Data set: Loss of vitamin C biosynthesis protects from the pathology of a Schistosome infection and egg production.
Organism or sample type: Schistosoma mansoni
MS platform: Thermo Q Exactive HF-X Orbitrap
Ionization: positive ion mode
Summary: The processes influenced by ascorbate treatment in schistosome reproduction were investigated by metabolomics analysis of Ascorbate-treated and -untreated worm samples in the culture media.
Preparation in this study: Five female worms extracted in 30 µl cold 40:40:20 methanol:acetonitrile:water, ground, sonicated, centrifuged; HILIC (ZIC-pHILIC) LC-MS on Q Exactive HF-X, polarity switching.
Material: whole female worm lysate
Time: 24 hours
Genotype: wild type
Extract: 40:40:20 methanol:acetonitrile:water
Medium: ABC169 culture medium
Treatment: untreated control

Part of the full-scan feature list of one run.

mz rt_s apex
234.076 359 1.3e6
283.072 359 4.3e5
717.058 359 2.9e5
294.180 359 2.1e5
227.085 360 9.4e5
194.047 360 6.5e5
154.026 360 3.3e5
315.016 360 3.1e5
115.742 361 1.4e6
116.400 361 1.3e6
117.109 361 6.1e5
375.097 361 4.9e5
118.089 363 1.4e6
243.059 363 1.2e6
259.112 363 8.7e5
129.102 363 7.6e5
98.060 363 5.5e5
268.103 363 3.7e5
199.107 363 2.1e5
231.133 364 2.2e6
760.582 364 5.7e5
104.107 364 5.5e5
271.143 364 5.4e5
71.062 364 4.0e5
296.065 365 3.7e5
247.165 365 3.6e5
391.070 365 3.3e5
80.948 365 3.2e5
159.112 365 3.0e5
160.042 366 4.4e5
309.125 367 1.0e6
117.109 367 6.0e5
115.046 367 5.7e5
120.081 367 5.4e5
90.091 367 2.9e5
483.218 367 2.2e5
84.081 368 5.7e5
77.809 368 3.0e5
71.069 369 8.0e5
202.179 369 2.8e5
116.078 371 2.4e6
114.091 371 8.2e5
70.054 371 5.6e5
166.053 371 5.1e5
241.155 372 5.0e5
157.097 373 2.1e6
288.202 373 1.6e6
117.110 373 7.0e5
77.866 373 3.4e5
118.088 374 2.0e6
80.049 374 9.3e5
77.877 374 2.8e5
160.034 375 1.3e6
368.165 375 8.9e5
138.052 375 6.5e5
284.098 375 6.4e5
300.470 375 5.4e5
322.054 375 3.4e5
133.031 375 2.9e5
115.045 376 7.5e5
114.055 376 6.9e5
98.060 376 4.6e5
120.090 376 3.8e5
384.142 376 3.0e5
294.128 376 2.5e5
115.742 377 1.2e6
356.173 377 3.2e5
354.180 377 3.0e5
472.174 377 2.9e5
225.396 378 1.0e6
166.053 380 8.4e5
98.096 380 5.3e5
283.069 381 1.6e6
241.154 381 9.4e5
559.122 381 5.9e5
111.055 381 2.3e5
172.169 382 2.2e6
194.117 382 4.3e5
240.103 382 4.1e5
782.565 382 2.6e5
199.180 383 1.3e6
239.115 383 1.2e6
184.169 383 1.1e6
239.126 383 5.2e5
239.079 383 4.6e5
975.382 383 3.3e5
450.193 383 2.9e5
282.118 384 7.8e5
454.300 384 6.6e5
543.149 384 5.5e5
537.140 384 4.7e5
238.135 384 3.1e5
402.178 384 2.6e5
195.087 384 2.0e5
515.158 385 2.1e6
521.167 385 9.5e5
710.271 385 2.8e5
221.094 385 1.8e5
146.085 386 6.5e5
517.156 386 3.8e5
213.123 386 3.8e5
178.122 388 2.2e6
737.283 388 1.6e6
123.116 388 7.0e5
102.127 388 4.6e5
194.128 388 4.2e5
775.237 388 4.2e5
239.174 389 1.5e6
500.188 389 8.8e5
240.105 389 8.2e5
759.265 389 7.5e5
162.129 389 6.6e5
260.196 389 5.3e5
501.180 389 4.9e5
306.158 389 4.8e5
753.251 389 4.5e5
360.179 389 3.4e5
147.113 389 2.5e5
803.230 389 2.0e5
148.096 389 1.4e5
165.050 390 2.2e6
90.091 390 1.4e6
104.107 390 5.7e5
318.078 390 3.1e5
170.153 390 2.8e5
420.178 390 1.6e5
113.107 391 1.8e6
136.075 391 1.4e6
302.113 391 8.3e5
115.123 391 7.5e5
116.107 391 6.2e5
188.074 391 5.0e5
100.075 391 4.1e5
144.101 391 2.6e5
294.180 391 1.5e5
301.041 391 1.5e5
213.159 391 1.5e5
99.091 391 1.5e5
124.039 391 1.4e5
299.042 392 1.3e6
178.143 392 7.8e5
309.137 392 5.4e5
229.154 392 3.5e5
315.016 392 2.8e5
322.186 392 2.6e5
446.119 392 2.4e5
124.024 392 1.7e5
97.076 394 7.3e5
208.990 394 3.3e5
111.091 394 3.1e5
140.003 394 3.0e5
116.081 394 2.1e5
252.170 394 1.3e5
130.159 394 1.0e5
206.991 396 5.5e5
199.001 396 4.1e5
118.083 396 3.7e5
105.042 396 3.7e5
222.004 396 3.0e5
162.117 396 2.2e5
161.164 396 1.7e5
120.966 396 1.6e5
136.940 396 1.1e5
154.005 397 3.2e5
118.065 397 3.1e5
241.049 397 1.2e5
118.088 398 5.0e5
203.052 398 2.0e5
139.018 398 1.2e5
142.086 398 8.5e4
760.583 398 7.9e4
184.045 398 7.8e4
111.044 398 6.5e4
204.994 399 1.1e6
104.992 399 1.1e6
222.054 399 7.5e5
108.057 399 5.1e5
124.087 399 3.9e5
199.038 399 3.1e5
110.054 399 2.6e5
310.175 399 1.7e5
120.052 399 1.3e5
78.956 399 1.1e5
74.108 399 1.0e5
198.010 399 1.0e5
221.084 399 9.9e4
123.091 399 9.5e4
146.019 399 9.3e4
87.092 399 8.6e4
128.953 399 8.2e4
333.115 399 6.6e4
164.128 399 5.2e4
140.001 400 8.3e5
206.077 400 4.8e5
139.050 400 3.9e5
183.061 400 3.1e5
121.065 400 2.9e5
160.133 400 2.9e5
200.996 400 1.5e5
173.092 400 1.4e5
126.102 400 1.3e5
195.031 400 1.2e5
208.074 400 1.1e5
182.090 400 1.0e5
421.172 400 8.9e4
136.046 400 8.2e4
103.039 400 7.9e4
299.976 400 7.1e4
164.070 400 7.0e4
247.003 400 6.2e4
228.232 400 6.0e4
147.044 401 1.3e6
95.049 401 1.1e6
226.044 401 4.3e5
242.018 401 2.0e5
185.021 401 1.4e5
305.097 401 1.4e5
346.330 401 1.3e5
280.048 401 1.2e5
107.049 401 9.8e4
152.047 401 9.8e4
223.107 401 8.3e4
106.065 401 8.1e4
369.120 401 7.2e4
186.995 401 6.8e4
279.092 401 6.6e4
119.049 402 2.5e6
118.065 402 7.2e5
103.054 402 1.6e5
94.045 402 1.4e5
261.144 402 1.3e5
782.567 402 1.3e5
262.200 402 1.2e5
137.059 402 1.1e5
159.076 402 9.5e4
302.030 402 7.1e4
197.128 402 5.1e4
166.052 404 3.1e5
698.252 404 1.1e5
228.097 404 9.8e4
166.107 404 8.8e4
82.065 404 7.3e4
144.927 404 4.3e4
182.085 405 4.5e5
274.186 405 3.5e5
227.113 405 2.5e5
94.065 405 1.0e5
182.097 405 8.4e4
406.109 405 7.0e4
104.127 406 6.5e5
182.086 406 3.5e5
118.089 406 3.2e5
112.895 406 3.2e5
244.094 406 2.9e5
146.128 406 1.0e5
102.034 406 7.6e4
88.076 407 1.9e6
244.128 407 7.0e5
104.099 407 3.2e5
129.066 407 1.1e5
216.122 407 6.5e4
77.844 407 5.9e4
79.990 408 4.9e5
96.922 408 3.8e5
144.982 408 1.2e5
104.387 409 1.7e5
129.102 409 1.2e5
146.980 409 8.1e4
215.175 409 5.6e4
176.139 410 9.7e5
140.068 410 5.9e5
277.061 410 4.3e5
261.087 410 3.7e5
156.042 410 1.8e5
203.102 410 1.4e5
373.097 410 1.0e5
170.092 411 9.3e5
194.128 411 2.8e5
248.123 411 2.0e5
147.076 411 2.0e5
103.827 411 1.9e5
208.169 411 1.8e5
103.236 411 1.8e5
546.397 411 1.7e5
257.123 411 1.7e5
182.092 411 1.6e5
270.148 411 1.4e5
458.346 411 1.3e5
391.282 411 1.2e5
378.131 413 2.3e5
106.114 413 2.1e5
72.044 413 8.0e4
104.104 414 1.1e6
170.094 414 1.7e5
101.071 414 1.6e5
172.152 414 1.2e5
82.052 414 8.8e4
221.041 414 4.8e4
80.948 415 4.7e5
218.113 415 3.0e5
637.303 415 1.1e5
385.151 415 1.1e5
240.095 415 1.0e5
127.050 416 1.9e6
175.107 416 5.9e5
70.066 416 3.8e5
207.097 416 3.7e5
81.045 416 3.6e5
213.123 416 3.3e5
177.086 416 3.0e5
185.091 416 1.7e5
113.071 416 1.5e5
502.372 416 1.3e5
168.076 416 1.2e5
430.088 416 1.1e5
230.113 417 9.1e5
105.104 417 7.4e5
246.180 417 6.6e5
176.091 417 1.8e5
89.071 417 1.6e5
138.055 417 1.1e5
233.062 417 1.1e5
343.160 417 9.0e4
109.076 418 2.3e5
143.081 418 9.6e4
205.068 419 4.7e5
419.313 419 2.4e5
103.236 419 2.2e5
355.068 419 1.9e5
100.112 419 1.7e5
110.060 419 1.4e5
112.075 419 1.2e5
194.102 421 5.0e5
344.090 421 3.6e5
104.989 421 2.2e5
252.048 421 2.0e5
277.061 421 1.4e5
104.098 422 7.4e5
385.127 422 1.9e5
300.472 422 1.4e5
173.092 422 1.1e5
104.112 423 1.3e6
223.063 423 3.0e5
463.146 423 2.8e5
149.026 423 2.7e5
575.127 423 1.8e5
186.123 423 1.7e5
104.399 423 1.4e5
250.050 424 2.5e6
338.181 424 7.6e5
188.035 424 7.4e5
148.113 424 5.6e5
203.052 424 5.5e5
447.115 424 1.6e5
834.597 424 1.0e5
105.104 425 1.0e6
391.100 425 2.7e5
260.117 425 2.1e5
219.025 425 1.8e5
234.076 426 1.9e6
116.073 426 7.1e5
407.074 426 3.4e5
116.074 426 3.3e5
538.172 426 1.3e5
105.090 426 1.3e5
104.071 427 5.5e5
126.055 427 4.4e5
490.121 427 3.0e5
243.108 427 2.9e5
198.088 427 2.5e5
147.112 427 1.9e5
261.143 429 8.4e5
280.099 429 6.7e5
106.113 429 3.5e5
429.087 429 3.2e5
781.854 429 2.4e5
782.566 429 1.2e5
354.023 430 2.3e5
300.469 430 2.1e5
213.159 430 1.9e5
252.143 432 5.0e5
103.828 432 3.9e5
104.387 432 3.6e5
282.097 432 3.3e5
104.992 432 2.6e5
338.049 433 4.2e5
384.064 433 3.9e5
247.140 433 3.8e5
92.059 433 3.5e5
146.081 433 3.2e5
74.061 433 2.2e5
506.095 433 2.2e5
104.989 433 2.1e5
296.160 433 1.9e5
86.060 435 1.5e6
258.127 435 6.6e5
259.205 435 5.6e5
91.054 435 4.7e5
102.091 435 3.8e5
144.065 435 3.5e5
